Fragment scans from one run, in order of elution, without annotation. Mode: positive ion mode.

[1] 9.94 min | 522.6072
(120.0910, 7269) (231.0212, 6971) (265.1648, 6363) (270.3102, 7421) (272.9376, 6819) (305.2421, 6819) (385.0530, 8181) (431.7924, 6667) (453.4048, 6971) (504.3177, 6363) (507.3436, 6515) (519.5380, 6515) (519.5757, 8181) (520.5743, 10000)

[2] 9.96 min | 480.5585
(124.0465, 7679) (237.1688, 8929) (254.2784, 8214) (260.1678, 8214) (275.0291, 7857) (275.2701, 8393) (327.9736, 10000) (390.8540, 9464) (410.1585, 8036) (413.2619, 7857) (454.2774, 8393) (462.7326, 9286) (477.3189, 9643) (478.1748, 7857)

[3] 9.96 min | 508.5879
(139.0752, 4752) (198.8701, 4455) (219.1319, 4653) (226.9490, 4455) (256.2594, 10000) (257.2675, 4455) (284.2933, 6931) (326.2062, 4554) (377.0800, 4851) (421.2119, 4653) (429.3220, 4554) (437.2291, 7030) (483.7168, 5347) (493.5452, 7327)

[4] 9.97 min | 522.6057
(162.0943, 5158) (179.1805, 5475) (207.0613, 4525) (231.2083, 5158) (252.8778, 5998) (267.2165, 4631) (307.1536, 4525) (313.1683, 5053) (320.8665, 5264) (355.2522, 4736) (455.1687, 4947) (456.2691, 4842) (489.3932, 4947) (520.5757, 10000)

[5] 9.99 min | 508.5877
(213.0813, 3515) (256.2583, 4664) (256.2994, 5069) (257.2646, 3784) (284.2937, 6489) (306.8922, 10000) (336.1954, 3244) (340.3611, 3582) (381.1891, 6355) (423.1254, 3380) (450.7926, 3311) (492.5681, 3447) (506.3387, 5340) (506.5805, 4733)

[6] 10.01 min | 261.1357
(117.9325, 5504) (156.9936, 4158) (159.0853, 4158) (174.9957, 4271) (175.1299, 5168) (236.8989, 4384) (258.2770, 8987) (259.1105, 3145) (259.1477, 4158) (259.2837, 10000)

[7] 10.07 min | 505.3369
(184.8884, 5674) (190.9077, 3284) (198.0068, 4553) (252.8719, 5820) (253.8761, 3359) (256.2625, 10000) (256.3047, 3359) (284.2990, 3433) (320.8663, 6045) (388.8451, 3433) (437.2414, 5073) (438.2347, 3508) (474.3217, 3208) (496.8543, 3657)

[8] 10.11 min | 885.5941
(413.3570, 3589) (414.3611, 791) (494.6732, 1383) (495.4082, 10000) (495.6795, 420) (496.4114, 2520) (497.4146, 875)

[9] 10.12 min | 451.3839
(413.3109, 10000) (414.3149, 1769)

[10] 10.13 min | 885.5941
(226.9767, 763) (413.3109, 5371) (414.3154, 2637) (430.9605, 1094) (471.4265, 730) (481.3443, 862) (495.3553, 10000) (496.3578, 2023) (496.4279, 912) (499.3904, 730) (499.4281, 779) (574.9117, 763) (605.4885, 862) (883.6656, 995)

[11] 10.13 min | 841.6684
(226.9736, 2761) (265.9919, 1163) (301.1691, 2108) (362.9629, 1526) (413.3081, 10000) (414.3154, 2485) (436.2686, 916) (451.4236, 6104) (452.4286, 1075) (453.4338, 1686) (455.3244, 1483) (566.9468, 2820) (702.9476, 988) (839.6232, 843)

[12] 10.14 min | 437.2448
(105.0801, 3810) (149.0409, 10000) (150.0398, 3731) (167.0584, 3651) (184.9099, 3571) (227.9890, 4288) (242.9654, 4445) (250.1472, 3651) (252.9061, 3651) (335.2340, 3731) (371.1931, 3890) (435.2719, 3494) (435.3254, 3335) (435.3818, 3335)

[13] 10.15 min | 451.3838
(216.9279, 1965) (227.9576, 1630) (239.1500, 1205) (283.1652, 1049) (300.9210, 1094) (302.0925, 1161) (315.9288, 1184) (331.8744, 1228) (333.2137, 1116) (393.2108, 1071) (413.2636, 10000) (414.2676, 1361) (419.2317, 1071) (449.3006, 1116)

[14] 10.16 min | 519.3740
(153.0538, 1555) (166.0894, 1926) (223.1284, 10000) (237.1535, 2666) (270.3155, 2964) (285.2085, 1852) (347.2513, 1704) (382.8412, 1852) (451.3754, 6592) (452.3694, 2407) (472.5154, 1630) (517.3553, 4629) (517.5386, 1888) (519.3665, 3259)

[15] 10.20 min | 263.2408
(90.0313, 800) (128.9556, 617) (129.9849, 519) (133.1018, 533) (147.1098, 659) (149.1348, 715) (161.1329, 575) (163.1454, 996) (217.1979, 589) (219.0203, 575) (245.2277, 1234) (246.2286, 533) (261.1313, 10000) (261.1837, 547)

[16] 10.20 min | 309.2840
(95.0851, 912) (121.0999, 1327) (133.1013, 1243) (137.1321, 1533) (147.1168, 1026) (151.1477, 943) (163.1480, 1368) (164.1504, 943) (175.1472, 953) (179.1763, 1482) (245.2256, 5088) (263.2362, 4829) (264.2384, 1099) (307.2222, 10000)

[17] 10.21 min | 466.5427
(184.8922, 4841) (234.1018, 5790) (244.0162, 4106) (265.9604, 7267) (383.1572, 5159) (385.1779, 4106) (427.2782, 7688) (431.8171, 4738) (449.8391, 4210) (463.2806, 10000) (463.3886, 4841) (463.7797, 4420) (464.2723, 5476) (464.3105, 4317)

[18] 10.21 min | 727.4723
(109.1003, 1161) (226.9482, 1367) (242.9262, 899) (252.8741, 1236) (257.8365, 1030) (307.2203, 1236) (320.8607, 1086) (458.8285, 936) (483.8008, 861) (673.4412, 899) (697.9299, 1143) (710.8661, 1049) (724.4352, 1442) (727.4624, 10000)

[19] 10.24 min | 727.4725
(158.9599, 10000) (177.1164, 5423) (226.9509, 4954) (252.8723, 6732) (295.1656, 5236) (307.3210, 5236) (438.2840, 4862) (468.2934, 5328) (482.3124, 4206) (501.2463, 4675) (507.2709, 4301) (685.4342, 4954) (686.4426, 5049) (725.4531, 6450)

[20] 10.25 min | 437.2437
(95.0081, 3538) (109.0253, 3999) (158.9624, 3768) (193.1578, 3999) (207.1671, 3460) (211.1334, 3921) (249.0782, 4076) (252.1218, 3613) (252.8772, 3613) (320.8610, 10000) (363.2833, 4076) (417.2912, 4076) (434.2035, 4229) (435.3456, 5228)

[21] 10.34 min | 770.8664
(158.9632, 3962) (226.9511, 10000) (294.9424, 2812) (362.9196, 5942) (363.9210, 2173) (430.9191, 8369) (498.8971, 8340) (539.3477, 2076) (566.8872, 8530) (624.2579, 1885) (634.8709, 3003) (701.4266, 2013) (702.8711, 1981) (767.5059, 3003)

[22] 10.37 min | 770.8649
(129.9858, 2061) (158.9638, 2815) (191.1330, 1356) (216.9250, 1407) (226.9503, 10000) (227.9590, 1533) (273.1773, 1282) (295.1931, 1809) (430.9067, 4597) (431.9200, 2236) (498.9035, 5703) (566.8853, 1783) (634.8819, 2488) (702.8540, 1306)

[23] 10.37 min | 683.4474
(158.9683, 5936) (179.1166, 5519) (226.9547, 9166) (228.9533, 4791) (245.1552, 5417) (287.1141, 4687) (417.2674, 4791) (450.9707, 5626) (597.3094, 5209) (613.3322, 10000) (614.3695, 7396) (615.8871, 4893) (634.8882, 5417) (671.4329, 5626)

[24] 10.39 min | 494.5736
(123.1153, 2372) (187.1071, 2279) (203.9119, 2232) (226.9521, 10000) (227.0962, 2372) (236.1098, 2279) (270.3064, 4931) (297.1595, 2372) (342.9886, 2372) (427.2714, 3862) (428.2874, 2232) (430.9035, 2744) (462.2753, 2837) (492.5461, 4512)

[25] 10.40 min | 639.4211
(163.1098, 5881) (174.0154, 5527) (352.8560, 6703) (360.7999, 5645) (364.0432, 6703) (382.1410, 5763) (395.2582, 5763) (506.5772, 5645) (507.1328, 6349) (553.2885, 5763) (569.3129, 10000) (619.4393, 5763) (635.9188, 6349) (637.4907, 6117)

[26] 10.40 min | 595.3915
(141.0706, 6250) (158.9652, 10000) (177.1061, 6592) (226.9519, 8754) (230.1214, 5569) (243.1185, 5227) (252.8782, 8296) (254.2822, 5796) (371.1560, 5569) (430.9100, 6366) (467.3171, 5227) (526.3558, 5685) (540.9023, 5227) (571.9840, 5796)

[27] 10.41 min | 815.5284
(158.9652, 995) (173.0873, 1420) (188.1376, 995) (226.9498, 2839) (307.2360, 1102) (312.1553, 1060) (317.1579, 1102) (430.9054, 995) (491.8760, 1144) (680.8837, 1420) (798.5469, 1060) (813.0534, 1080) (813.6172, 1102) (815.5176, 10000)

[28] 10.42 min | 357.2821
(196.8630, 4608) (199.1398, 5506) (208.1800, 5282) (279.1873, 4943) (294.2025, 4943) (331.9291, 6180) (338.1916, 5168) (338.3477, 8652) (339.3381, 5956) (354.3704, 6405) (355.1663, 5731) (355.2436, 10000) (355.2799, 9330) (355.3577, 5617)

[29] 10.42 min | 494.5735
(158.9679, 1951) (200.2001, 1870) (213.0788, 1911) (226.9495, 10000) (226.9882, 2276) (276.1561, 1911) (359.8666, 2236) (362.9213, 3618) (467.7860, 1911) (491.3127, 2479) (492.2158, 2927) (492.3021, 3007) (492.3792, 1870) (492.5493, 3416)

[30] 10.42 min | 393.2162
(149.0242, 10000) (158.9625, 9645) (164.1102, 9296) (167.0297, 7367) (236.1342, 7367) (261.0839, 8598) (269.0517, 8947) (313.1687, 6139) (330.2740, 7893) (391.2048, 6139) (391.2520, 7367)

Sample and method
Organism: Cyanobacteria
Acquired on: maXis
Preparation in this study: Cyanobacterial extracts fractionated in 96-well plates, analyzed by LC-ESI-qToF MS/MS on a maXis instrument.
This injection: method: LC-ESI-qToF MS/MS, maXis
Dataset: Cyanobacteria
MassIVE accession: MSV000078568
